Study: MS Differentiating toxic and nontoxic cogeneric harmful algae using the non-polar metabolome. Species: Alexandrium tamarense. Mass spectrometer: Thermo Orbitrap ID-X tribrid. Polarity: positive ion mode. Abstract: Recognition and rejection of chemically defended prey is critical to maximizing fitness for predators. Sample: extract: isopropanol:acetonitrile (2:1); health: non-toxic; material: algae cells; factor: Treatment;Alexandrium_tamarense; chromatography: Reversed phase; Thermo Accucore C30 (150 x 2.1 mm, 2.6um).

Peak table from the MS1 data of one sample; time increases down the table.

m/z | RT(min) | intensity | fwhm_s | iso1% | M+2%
697.586 | 6.45 | 3.1e5 | 4 | 50 | -
832.241 | 6.45 | 2.0e6 | 4 | 71 | 45
1380.913 | 6.45 | 2.0e6 | 4 | 87 | 39
723.601 | 6.45 | 1.4e6 | 4 | 42 | 12
1280.882 | 6.45 | 7.0e5 | 4 | 76 | 31
746.677 | 6.45 | 6.6e5 | 4 | 58 | 13
788.724 | 6.45 | 6.5e5 | 4 | 55 | 17
416.373 | 6.45 | 5.1e5 | 45 | - | -
859.252 | 6.45 | 4.4e5 | 3 | 54 | 39
1385.868 | 6.45 | 3.6e5 | 4 | 63 | 38
586.541 | 6.46 | 2.9e6 | 3 | 41 | 6
701.619 | 6.46 | 1.9e6 | 4 | 39 | 11
392.288 | 6.46 | 1.1e6 | 6 | - | -
1094.754 | 6.46 | 1.0e6 | 3 | 52 | 21
551.503 | 6.46 | 7.8e5 | 3 | 34 | -
1155.047 | 6.46 | 6.4e5 | 2 | 87 | 36
659.484 | 6.46 | 5.5e5 | 4 | 37 | -
974.802 | 6.46 | 3.8e5 | 4 | 49 | -
1066.755 | 6.47 | 1.0e6 | 5 | 69 | 27
1147.909 | 6.47 | 8.4e5 | 3 | 68 | 30
1474.953 | 6.47 | 7.9e5 | 4 | 91 | 49
890.708 | 6.47 | 5.8e5 | 3 | 63 | 17
1142.953 | 6.47 | 4.7e5 | 3 | 62 | 33
960.786 | 6.47 | 4.6e5 | 4 | 85 | 25
313.274 | 6.47 | 4.0e5 | 4 | 23 | -
1186.018 | 6.48 | 2.6e6 | 3 | 85 | 35
371.316 | 6.48 | 1.3e6 | 10 | - | -
1181.063 | 6.48 | 3.4e5 | 3 | 63 | 36
554.598 | 6.49 | 6.6e5 | 4 | 37 | -
577.519 | 6.49 | 6.4e5 | 4 | 55 | -
899.818 | 6.49 | 4.5e5 | 3 | 84 | -
923.717 | 6.49 | 3.2e5 | 9 | - | -
743.559 | 6.50 | 1.6e6 | 4 | 50 | 14
1212.034 | 6.50 | 1.4e6 | 3 | 80 | 33
766.635 | 6.50 | 7.1e5 | 4 | 59 | -
986.802 | 6.50 | 6.3e5 | 4 | 68 | 27
1248.901 | 6.50 | 5.9e5 | 3 | 77 | 31
685.499 | 6.50 | 4.1e5 | 4 | 37 | -
917.728 | 6.50 | 4.0e5 | 3 | - | -
1000.817 | 6.50 | 4.0e5 | 4 | 70 | -
531.522 | 6.51 | 3.5e5 | 5 | 48 | -
693.564 | 6.52 | 4.7e5 | 5 | 39 | -
535.556 | 6.53 | 1.2e6 | 4 | 29 | 6
622.661 | 6.53 | 9.5e5 | 4 | 49 | 13
764.619 | 6.53 | 8.3e5 | 4 | 54 | 11
636.677 | 6.53 | 6.9e5 | 3 | 45 | -
903.563 | 6.53 | 3.9e5 | 4 | 71 | -
1304.882 | 6.53 | 3.8e5 | 4 | 55 | -
896.649 | 6.53 | 3.1e5 | 4 | 45 | -
895.621 | 6.54 | 1.9e6 | 4 | 73 | 28
918.698 | 6.54 | 1.3e6 | 4 | 61 | 24
856.703 | 6.54 | 4.3e5 | 4 | 59 | -
662.572 | 6.55 | 4.7e5 | 4 | 48 | -
1144.769 | 6.57 | 6.1e5 | 3 | 54 | 28
493.408 | 6.57 | 5.6e5 | 37 | 19 | -
879.600 | 6.57 | 3.9e5 | 3 | - | -
964.739 | 6.57 | 1.7e6 | 3 | 79 | -
907.656 | 6.57 | 1.3e6 | 3 | 34 | -
1121.726 | 6.57 | 1.0e6 | 3 | 63 | 22
898.713 | 6.57 | 5.3e5 | 3 | - | -
826.713 | 6.57 | 5.1e5 | 4 | 50 | -
604.566 | 6.57 | 4.2e5 | 3 | 40 | -
973.509 | 6.57 | 3.9e5 | 4 | 56 | -
751.562 | 6.57 | 3.8e5 | 28 | - | -
691.671 | 6.57 | 3.7e5 | 3 | - | -
1143.708 | 6.57 | 3.6e5 | 3 | 60 | -
1355.806 | 6.57 | 3.5e5 | 5 | 97 | 44
840.671 | 6.57 | 3.3e5 | 4 | 62 | -
922.692 | 6.57 | 3.1e5 | 2 | 43 | -
950.723 | 6.58 | 2.6e6 | 3 | 73 | 20
892.645 | 6.58 | 1.1e6 | 3 | 58 | 14
868.645 | 6.58 | 7.1e5 | 3 | 76 | 21
852.671 | 6.58 | 5.8e5 | 3 | 63 | -
698.608 | 6.58 | 4.0e5 | 3 | 51 | -
901.575 | 6.58 | 3.8e5 | 4 | 70 | -
1012.710 | 6.58 | 3.5e5 | 3 | 74 | -
1142.787 | 6.59 | 9.7e5 | 4 | 71 | -
1016.740 | 6.59 | 8.7e5 | 3 | 59 | 22
998.694 | 6.59 | 5.9e5 | 3 | 70 | -
911.589 | 6.59 | 5.1e5 | 3 | 86 | 23
986.802 | 6.60 | 2.4e6 | 3 | 63 | 29
1000.818 | 6.60 | 1.6e6 | 3 | 66 | 22
804.614 | 6.60 | 7.0e5 | 3 | 55 | -
921.679 | 6.60 | 6.9e5 | 4 | 50 | 20
944.755 | 6.60 | 6.9e5 | 3 | 68 | 22
1090.755 | 6.60 | 5.7e5 | 3 | 64 | -
910.582 | 6.60 | 4.5e5 | 4 | - | -
765.578 | 6.60 | 3.8e5 | 9 | 54 | -
916.724 | 6.61 | 2.0e6 | 3 | 59 | 14
413.266 | 6.61 | 1.1e6 | 27 | 28 | -
479.392 | 6.61 | 1.0e6 | 53 | - | -
748.567 | 6.62 | 9.0e5 | 5 | 49 | -
551.504 | 6.63 | 9.8e5 | 4 | 34 | -
568.530 | 6.63 | 7.9e5 | 5 | 37 | -
1196.928 | 6.63 | 5.7e5 | 5 | 80 | -
458.420 | 6.63 | 5.0e5 | 11 | 30 | -
573.485 | 6.63 | 4.7e5 | 3 | 34 | -
971.695 | 6.64 | 1.2e6 | 3 | 68 | 18
638.608 | 6.64 | 8.5e5 | 4 | 34 | 7
928.760 | 6.64 | 7.1e5 | 3 | 70 | -
596.561 | 6.64 | 5.8e5 | 4 | 43 | -
1147.909 | 6.64 | 4.5e5 | 3 | 72 | 39
1369.821 | 6.65 | 1.5e6 | 3 | 76 | 31
994.771 | 6.65 | 1.4e6 | 3 | 81 | 28
1386.848 | 6.65 | 1.2e6 | 4 | 96 | 37
1142.953 | 6.66 | 1.0e6 | 3 | 87 | 35
886.713 | 6.66 | 9.8e5 | 5 | 70 | 19
992.755 | 6.66 | 9.7e5 | 4 | 51 | 14
876.672 | 6.66 | 8.4e5 | 4 | - | -
1062.833 | 6.66 | 7.8e5 | 3 | 71 | 24
688.609 | 6.66 | 7.3e5 | 3 | 46 | 21
1168.802 | 6.66 | 5.9e5 | 4 | 90 | 39
1403.874 | 6.66 | 5.0e5 | 3 | 103 | -
1076.849 | 6.66 | 4.9e5 | 4 | 67 | 33
967.616 | 6.66 | 4.5e5 | 3 | 64 | -
853.547 | 6.66 | 4.3e5 | 4 | - | -
822.682 | 6.66 | 4.2e5 | 4 | 56 | -
854.687 | 6.66 | 4.0e5 | 4 | 71 | -
826.671 | 6.66 | 3.7e5 | 4 | 71 | -
1242.860 | 6.66 | 3.4e5 | 3 | 100 | 33
902.687 | 6.66 | 3.2e5 | 12 | 78 | -
798.640 | 6.67 | 2.6e6 | 4 | 60 | 17
1582.138 | 6.67 | 2.4e6 | 3 | 100 | 58
878.687 | 6.67 | 2.1e6 | 6 | 59 | 14
1144.802 | 6.67 | 1.4e6 | 3 | 74 | 33
1200.901 | 6.67 | 1.3e6 | 4 | 82 | 29
1092.771 | 6.67 | 8.2e5 | 4 | 80 | -
1148.870 | 6.67 | 6.4e5 | 3 | 66 | 22
903.563 | 6.67 | 6.3e5 | 4 | 79 | 24
1258.329 | 6.67 | 4.7e5 | 2 | 23 | -
1805.202 | 6.67 | 3.9e5 | 2 | 67 | -
1275.849 | 6.67 | 3.6e5 | 3 | 65 | -
1055.724 | 6.67 | 3.5e5 | 3 | - | -
818.630 | 6.67 | 3.4e5 | 3 | 46 | -
800.604 | 6.67 | 3.3e5 | 5 | 56 | -
1258.828 | 6.67 | 3.3e5 | 2 | - | -
1099.709 | 6.68 | 2.4e6 | 4 | 64 | 23
904.703 | 6.68 | 1.4e6 | 4 | 65 | -
862.713 | 6.68 | 9.9e5 | 3 | 60 | 15
956.734 | 6.68 | 8.7e5 | 4 | 62 | -
1121.691 | 6.68 | 7.9e5 | 4 | 60 | 31
1659.155 | 6.68 | 6.4e5 | 3 | 70 | -
972.729 | 6.68 | 6.1e5 | 4 | 63 | 24
922.713 | 6.68 | 5.4e5 | 3 | - | -
1659.656 | 6.68 | 5.3e5 | 3 | 50 | -
1000.760 | 6.68 | 4.8e5 | 4 | 86 | 27
942.740 | 6.68 | 3.9e5 | 4 | 66 | -
844.703 | 6.68 | 3.5e5 | 3 | 71 | -
830.630 | 6.68 | 2.7e6 | 3 | 77 | 18
1120.769 | 6.68 | 1.1e6 | 4 | 85 | 28
970.770 | 6.68 | 6.6e5 | 4 | 45 | -
618.524 | 6.68 | 4.7e5 | 3 | 50 | -
1068.771 | 6.68 | 3.7e5 | 3 | 63 | -
859.664 | 6.68 | 3.3e5 | 2 | - | -
1178.847 | 6.68 | 3.3e5 | 4 | 64 | -
974.781 | 6.68 | 3.2e5 | 3 | 65 | -
952.739 | 6.69 | 2.0e6 | 3 | 67 | 27
934.692 | 6.69 | 1.7e6 | 3 | 66 | 30
887.616 | 6.69 | 1.6e6 | 3 | 62 | 23
976.739 | 6.69 | 9.0e5 | 3 | 76 | 29
806.687 | 6.69 | 6.5e5 | 3 | 62 | -
990.755 | 6.69 | 5.4e5 | 3 | 68 | -
948.729 | 6.69 | 4.1e5 | 9 | - | -
894.661 | 6.70 | 1.3e6 | 4 | 74 | 28
911.617 | 6.70 | 8.8e5 | 3 | - | -
994.723 | 6.70 | 3.6e5 | 2 | - | -
856.645 | 6.71 | 1.2e6 | 3 | 56 | -
806.630 | 6.71 | 3.7e5 | 6 | - | -
782.645 | 6.72 | 1.8e6 | 6 | 50 | 14
1292.875 | 6.72 | 1.0e6 | 3 | 56 | 23
1138.834 | 6.72 | 8.4e5 | 4 | 70 | -
807.633 | 6.72 | 4.3e5 | 2 | - | -
1289.864 | 6.73 | 2.2e6 | 3 | 63 | 18
1824.450 | 6.73 | 1.5e6 | 3 | 137 | 101
1799.289 | 6.73 | 8.9e5 | 2 | 80 | 57
1272.838 | 6.73 | 8.3e5 | 3 | 74 | 25
935.212 | 6.73 | 6.6e5 | 3 | - | -
911.716 | 6.73 | 5.5e5 | 3 | - | -
1192.881 | 6.73 | 4.4e5 | 3 | - | -
910.713 | 6.73 | 4.3e5 | 7 | - | -
1192.845 | 6.73 | 3.8e5 | 3 | - | -
920.620 | 6.73 | 3.6e5 | 4 | - | -
593.598 | 6.74 | 3.1e6 | 4 | 42 | 10
1002.698 | 6.74 | 7.2e5 | 4 | 85 | -
1761.403 | 6.74 | 5.4e5 | 2 | 129 | 66
866.708 | 6.75 | 2.2e6 | 4 | 65 | 15
680.703 | 6.75 | 2.1e6 | 4 | 45 | -
694.719 | 6.75 | 1.9e6 | 4 | 51 | 13
1119.790 | 6.75 | 1.6e6 | 4 | - | -
936.786 | 6.75 | 1.6e6 | 4 | 50 | 15
1118.787 | 6.75 | 1.4e6 | 4 | - | -
876.672 | 6.75 | 1.2e6 | 3 | 49 | -
892.724 | 6.75 | 9.9e5 | 4 | 77 | 27
976.818 | 6.75 | 6.3e5 | 3 | 47 | -
962.802 | 6.75 | 6.0e5 | 4 | 72 | -
1022.754 | 6.75 | 5.8e5 | 3 | 88 | 39
638.656 | 6.75 | 5.5e5 | 3 | - | -
909.551 | 6.75 | 5.3e5 | 4 | 71 | -
949.732 | 6.75 | 4.5e5 | 7 | - | -
904.940 | 6.75 | 3.5e5 | 3 | - | -
